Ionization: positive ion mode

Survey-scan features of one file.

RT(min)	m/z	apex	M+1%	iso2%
7.75	161.131	2.2e2	13	-
7.75	482.200	1.4e2	47	-
7.75	269.072	8.7e1	-	-
7.75	197.150	7.4e1	-	-
7.90	158.962	1.2e2	-	-
7.96	130.969	6.3e1	-	-
8.09	113.968	6.6e1	-	-
8.32	186.957	5.7e1	-	-
8.90	111.022	9.8e1	-	-
9.01	158.961	1.1e2	-	-
9.07	433.221	8.1e1	-	-
9.18	433.214	8.8e1	18	-
9.19	409.137	2.5e2	26	-
9.19	105.074	8.1e1	-	-
9.20	387.156	6.2e2	30	-
9.20	432.211	3.0e2	-	-
9.20	121.069	7.0e1	-	-
9.21	418.194	1.2e2	-	-
9.36	158.962	9.9e1	14	-
9.99	112.019	5.8e1	-	-
10.25	337.218	9.7e1	-	-
10.26	353.249	8.9e1	-	-
10.35	337.217	8.3e1	-	-
10.36	381.240	1.0e2	-	-
10.36	476.243	7.6e1	-	-
10.38	497.270	7.0e1	-	-
10.38	700.296	6.2e1	-	-
10.40	699.300	2.0e2	-	-
10.40	353.250	1.9e2	29	-
10.40	694.341	8.3e1	-	-
10.40	659.311	6.1e1	45	-
10.46	381.237	8.0e1	26	-
10.52	476.246	1.6e2	26	-
10.53	335.234	5.8e1	-	-
10.56	518.285	5.6e2	29	-
10.56	520.242	7.0e1	-	-
10.66	699.297	1.5e2	-	-
10.66	353.251	1.5e2	23	-
10.66	730.223	7.0e1	43	-
10.66	694.349	6.7e1	-	-
10.80	519.293	1.1e2	-	-
10.83	158.960	6.5e1	-	-
10.87	158.962	6.8e1	-	-
11.04	158.965	6.4e1	-	-
11.05	277.204	2.1e2	-	-
11.14	479.260	7.1e1	-	-
11.15	158.962	6.6e1	-	-
11.23	527.203	8.0e1	-	-
11.24	333.225	2.6e2	27	-
11.24	505.222	6.9e1	-	-
11.27	579.240	6.1e1	-	-
11.29	478.260	5.3e2	30	-
11.34	520.298	1.5e3	33	-
11.34	542.288	6.1e1	-	-
11.41	579.241	1.2e2	-	-
11.42	537.267	1.0e2	35	-
11.42	479.262	7.9e1	-	-
11.42	353.249	1.2e2	24	-
11.46	521.303	1.8e2	-	-
11.46	522.253	1.5e2	-	-
11.52	521.308	2.0e2	-	-
11.54	478.259	6.1e2	25	6
11.57	333.225	5.9e1	-	-
11.59	520.299	1.1e3	32	7
11.59	335.241	2.0e2	29	-
11.67	537.263	1.8e2	-	-
11.68	353.250	2.3e2	28	-
11.78	337.258	9.0e1	-	-
11.86	279.221	7.0e1	-	-
11.93	496.309	6.5e1	-	-
12.01	335.243	6.8e1	-	-
12.19	454.264	1.9e2	-	-
12.24	496.304	6.5e2	28	-
12.31	522.317	2.3e2	31	8
12.59	522.319	1.5e2	31	-
12.84	139.990	6.7e1	-	-
13.04	337.259	1.1e2	-	-
13.38	143.962	5.9e1	-	-
13.52	312.248	5.8e1	-	-
13.53	139.990	7.3e1	-	-
13.73	465.233	1.4e2	-	-
13.74	184.983	6.0e1	-	-
13.75	505.218	1.8e2	26	-
13.76	311.244	4.1e2	25	-
13.77	539.151	9.8e1	-	-
13.95	184.986	6.2e1	-	-
14.05	184.984	7.0e1	-	-
14.14	141.981	5.9e1	-	-
14.18	279.221	7.4e1	-	-
14.26	531.364	9.8e1	-	-
14.26	733.388	8.2e1	54	-
14.54	111.524	5.9e1	-	-
14.65	465.233	8.7e1	-	-
14.67	256.256	6.4e1	-	-
14.68	505.217	6.4e1	-	-
14.71	465.227	8.2e1	-	-
14.82	447.223	1.0e2	-	-
14.91	465.229	9.1e1	-	-
14.93	505.221	1.2e2	-	-
14.95	113.018	6.3e1	-	-
14.96	313.261	7.9e1	-	-
14.98	505.215	1.4e2	-	-
15.04	541.158	5.9e1	-	-
15.05	141.982	1.1e2	-	-
15.07	184.985	1.3e2	-	-
15.08	313.255	8.7e1	-	-
15.09	143.963	1.4e2	-	-
15.09	243.879	8.9e1	-	-
15.09	112.521	9.6e1	-	-
15.12	112.018	4.4e2	-	-
15.13	111.019	8.3e2	-	-
15.13	115.969	6.8e1	-	-
15.14	141.985	1.2e2	-	-
15.15	140.996	9.8e1	-	-
15.15	113.019	9.5e1	-	-
15.17	100.016	6.2e1	-	-
15.18	184.983	1.4e2	-	-
15.19	139.990	2.2e2	-	-
15.20	186.979	6.5e1	-	-
15.20	165.992	6.2e1	-	-
15.24	100.512	2.2e2	-	-
15.31	111.524	1.7e2	-	-
15.31	471.298	6.7e1	25	-
15.37	593.227	1.6e2	40	-
15.37	507.234	1.7e2	-	-
15.37	313.258	8.7e1	-	-
15.38	427.275	7.2e1	28	-
15.47	184.986	1.1e2	-	-
15.48	383.254	6.5e1	-	-
15.53	243.877	6.4e1	-	-
15.53	243.881	7.3e1	-	-
15.56	184.982	9.0e1	-	-
15.60	140.997	6.6e1	-	-
15.61	184.984	9.5e1	-	-
15.63	564.506	6.7e1	-	-
15.63	578.526	6.2e1	-	-
15.64	594.545	6.3e1	-	-
15.69	566.524	7.1e1	-	-
15.72	550.488	6.0e1	54	-
15.73	552.505	7.3e1	-	-
15.74	578.521	7.0e1	60	-
15.74	576.510	5.8e1	-	-
15.76	538.489	6.0e1	-	-
15.76	646.577	6.0e1	-	-
15.78	580.535	7.4e1	-	-
15.78	564.515	7.0e1	-	-
15.81	590.527	6.1e1	-	-
15.82	604.534	7.3e1	-	-
15.83	550.492	6.9e1	-	-
15.84	576.508	5.8e1	-	-
15.84	554.526	5.8e1	-	-
15.85	395.203	6.5e1	-	-
15.85	524.471	6.4e1	-	-
15.85	608.569	5.7e1	-	-
15.86	564.513	6.9e1	-	-
15.86	552.497	6.4e1	-	-
15.88	566.521	8.4e1	-	-
15.88	606.549	7.7e1	-	-
15.88	620.557	6.3e1	-	-
15.89	568.533	6.1e1	-	-
15.90	594.550	6.4e1	-	-
15.91	596.558	6.0e1	-	-
15.94	604.524	6.3e1	-	-
15.95	634.577	5.8e1	-	-
15.96	620.568	6.2e1	-	-
15.96	538.489	5.7e1	-	-
15.98	937.506	8.0e1	-	-
15.98	564.504	6.7e1	-	-
15.99	441.288	8.3e1	-	-
15.99	592.528	7.5e1	-	-
16.00	552.508	7.0e1	48	-
16.00	582.555	6.2e1	-	-
16.01	538.498	6.0e1	42	-
16.02	284.285	1.3e2	-	-
16.02	624.588	6.0e1	-	-
16.05	592.536	8.2e1	-	-
16.05	606.545	7.1e1	-	-
16.05	604.530	6.9e1	-	-
16.06	618.545	6.8e1	-	-
16.07	397.274	8.6e1	-	-
16.07	622.572	7.5e1	-	-
16.08	310.296	3.9e2	25	-
16.08	311.303	1.2e2	-	-
16.08	578.517	7.5e1	-	-
16.09	590.523	6.3e1	53	-
16.11	568.538	6.3e1	-	-
16.12	594.550	7.8e1	57	-
16.12	634.573	6.9e1	-	-
16.13	606.554	8.1e1	60	-
16.13	580.532	7.4e1	-	-
16.13	590.515	6.8e1	-	-
16.13	564.505	6.3e1	-	-
16.13	636.596	6.1e1	-	-
16.15	648.586	6.9e1	48	-
16.15	650.596	6.0e1	-	-
16.16	538.490	5.7e1	-	-
16.18	618.551	6.3e1	-	-
16.18	568.529	6.2e1	-	-
16.19	634.580	6.9e1	-	-
16.21	620.558	7.8e1	-	-
16.21	622.570	6.9e1	-	-
16.22	568.541	6.2e1	-	-
16.23	336.308	1.3e2	-	-
16.24	578.519	7.9e1	-	-
16.24	636.586	6.6e1	-	-
16.24	580.536	7.8e1	-	-
16.24	618.543	7.2e1	-	-
16.25	582.540	5.9e1	-	-
16.29	634.577	6.4e1	-	-
16.30	566.523	7.2e1	-	-
16.30	564.505	7.0e1	-	-
16.30	552.501	6.1e1	-	-
16.30	650.606	6.0e1	-	-
16.31	592.537	7.6e1	-	-
16.32	568.530	6.2e1	-	-
16.33	606.551	7.8e1	-	-
16.34	622.582	6.0e1	-	-
16.34	660.586	5.7e1	-	-
16.35	608.561	7.1e1	-	-
16.38	566.513	6.1e1	-	-
16.40	592.531	8.3e1	-	-
16.40	634.575	7.2e1	-	-
16.40	648.592	6.6e1	-	-
16.41	552.508	6.1e1	-	-
16.41	632.556	5.7e1	-	-
16.42	636.589	5.8e1	-	-
16.44	576.498	6.0e1	-	-
16.45	622.571	6.6e1	-	-
16.46	634.568	6.4e1	-	-
16.49	608.567	6.9e1	-	-
16.51	590.517	6.1e1	-	-
16.55	101.075	1.3e2	-	-
16.56	578.525	7.2e1	-	-
16.57	580.528	7.2e1	48	-
16.57	144.983	7.2e1	-	-
16.57	632.543	5.7e1	-	-
16.58	606.544	6.7e1	-	-
16.58	552.499	5.7e1	-	-
16.61	564.503	6.0e1	52	-
16.63	648.583	6.0e1	-	-
16.68	226.945	7.1e1	-	-
16.69	392.263	1.2e2	-	-
16.70	413.237	1.3e3	30	-
16.70	391.260	4.2e2	31	-
16.70	803.476	2.7e2	51	18
16.70	149.025	1.2e2	-	-
16.70	610.138	9.2e1	-	-
16.70	436.317	6.5e1	-	-
16.71	391.263	3.4e2	37	-
16.71	580.538	7.1e1	-	-
16.72	783.512	6.7e1	-	-
16.74	611.142	6.6e1	-	-
16.75	566.516	6.1e1	-	-
16.75	604.529	5.8e1	-	-
16.76	632.547	6.8e1	-	-
16.76	618.543	6.2e1	-	-
16.76	638.599	6.2e1	-	-
16.77	622.564	6.3e1	-	-
16.78	564.503	5.9e1	-	-
16.79	636.586	8.1e1	-	-
16.80	662.596	5.8e1	-	-
16.81	620.564	7.3e1	-	-
16.82	604.523	6.1e1	-	-
16.82	648.576	6.0e1	-	-
16.83	606.548	8.0e1	-	-
16.84	646.566	6.9e1	65	-
16.84	566.510	6.4e1	-	-
16.88	594.542	7.3e1	-	-
16.88	265.954	6.2e1	-	-
16.89	578.519	6.3e1	-	-
16.93	580.536	7.5e1	-	-
16.94	536.132	8.6e1	-	-
16.94	564.505	5.9e1	-	-
16.95	568.529	6.8e1	-	-
16.95	660.576	6.4e1	-	-
16.96	634.570	8.0e1	-	-
16.96	608.562	7.6e1	-	-
16.96	632.558	6.7e1	-	-
16.96	582.541	5.9e1	-	-
16.98	594.554	7.6e1	-	-
16.98	650.602	6.8e1	-	-
16.99	636.578	8.2e1	-	-
17.00	646.564	5.9e1	-	-
17.01	957.457	9.2e1	-	-
17.01	566.513	6.9e1	-	-
17.01	957.474	7.7e1	-	-
17.01	568.536	5.7e1	-	-
17.02	604.528	6.9e1	-	-
17.03	580.528	7.4e1	42	-
17.03	564.499	6.1e1	-	-
17.05	360.303	8.8e1	-	-
17.06	675.620	3.9e2	59	-
17.06	340.338	3.7e2	-	-
17.06	250.168	3.7e2	19	-
17.06	321.299	2.9e2	25	-
17.06	338.857	2.3e2	-	-
17.06	228.191	1.3e2	-	-
17.06	406.308	1.2e2	-	-
17.06	266.165	1.1e2	-	-
17.06	338.763	7.8e1	-	-
17.06	959.487	2.7e2	59	25
17.07	624.593	6.5e1	-	-
17.09	592.529	8.3e1	-	-
17.09	552.503	7.5e1	-	-
17.09	638.592	7.2e1	-	-
17.10	550.488	6.1e1	-	-
17.12	632.554	9.0e1	-	-
17.12	538.491	6.3e1	-	-
17.12	638.603	6.2e1	-	-
17.12	635.570	6.2e1	-	-
17.12	419.291	1.7e2	-	-
17.12	594.544	1.1e2	-	-
17.12	610.572	8.0e1	-	-
17.12	658.576	5.8e1	-	-
17.13	441.270	3.2e2	-	-
17.13	622.575	9.9e1	-	-
17.13	566.518	9.4e1	-	-
17.13	650.598	8.2e1	-	-
17.13	430.888	7.0e1	-	-
17.13	635.562	6.8e1	-	-
17.13	644.554	5.8e1	-	-
17.14	607.535	6.8e1	-	-
17.14	609.564	6.5e1	-	-
17.14	593.529	6.4e1	-	-
17.14	672.584	6.1e1	-	-
17.14	420.300	6.0e1	-	-
17.14	704.635	5.8e1	-	-
17.15	580.534	9.8e1	-	-
17.15	578.521	9.1e1	-	-
17.15	678.608	8.0e1	-	-
17.15	550.497	5.7e1	-	-
17.16	554.523	7.2e1	-	-
17.16	666.614	7.0e1	-	-
17.17	630.539	8.8e1	62	-
17.17	616.525	7.0e1	-	-
17.17	226.945	1.2e2	-	-
17.17	636.583	1.0e2	-	-
17.17	265.952	8.9e1	-	-
17.17	602.514	6.7e1	-	-
17.18	226.948	1.2e2	-	-
17.18	624.582	8.0e1	-	-
17.18	595.547	6.3e1	-	-
17.18	666.624	6.0e1	-	-
17.19	604.529	8.7e1	-	-
17.19	413.239	6.4e1	-	-
17.20	620.556	1.1e2	56	-
17.20	622.567	9.8e1	-	-
17.20	596.560	8.9e1	41	-
17.20	564.499	8.4e1	-	-
17.20	650.606	7.5e1	-	-
17.20	688.602	6.7e1	-	-
17.20	607.547	6.1e1	-	-
17.21	590.517	9.2e1	-	-
17.21	605.526	7.3e1	-	-
17.21	576.500	7.2e1	-	-
17.21	637.588	6.5e1	-	-
17.22	648.583	1.1e2	-	-
17.22	442.274	9.9e1	-	-
17.23	606.546	9.9e1	-	-
17.23	632.560	9.7e1	-	-
17.23	676.615	7.7e1	-	-
17.23	413.249	5.9e1	-	-
17.23	554.523	6.3e1	-	-
17.23	692.637	6.2e1	-	-
17.24	704.620	6.1e1	-	-
17.26	608.555	1.2e2	57	-
17.26	674.594	7.2e1	-	-
17.27	618.546	8.9e1	-	-
17.27	616.533	7.3e1	-	-
17.27	430.886	7.1e1	-	-
17.27	399.286	7.0e1	-	-
17.27	567.519	5.7e1	-	-
17.28	742.437	6.4e1	-	-
17.28	662.594	8.7e1	-	-
17.28	443.300	8.0e1	-	-
17.28	624.580	7.9e1	-	-
17.28	568.534	7.4e1	-	-
17.29	750.458	4.4e2	53	18
17.29	685.383	2.4e2	57	-
17.29	708.459	1.7e2	48	-
17.29	663.405	1.1e2	45	-
17.29	650.595	9.3e1	-	-
17.29	763.455	8.7e1	-	-
17.29	661.572	6.0e1	-	-
17.30	764.471	2.2e2	48	-
17.30	620.565	9.3e1	-	-
17.30	660.582	8.9e1	-	-
17.30	399.290	8.5e1	-	-
17.30	595.546	5.9e1	-	-
17.31	632.549	8.9e1	-	-
17.31	688.609	6.4e1	-	-
17.32	692.640	7.2e1	-	-
17.32	624.597	6.1e1	-	-
17.33	658.566	6.8e1	-	-
17.33	536.477	6.6e1	-	-
17.34	265.952	8.7e1	-	-
17.34	592.527	9.9e1	-	-
17.34	421.305	8.2e1	-	-
17.34	419.292	8.0e1	-	-
17.34	647.559	6.2e1	-	-
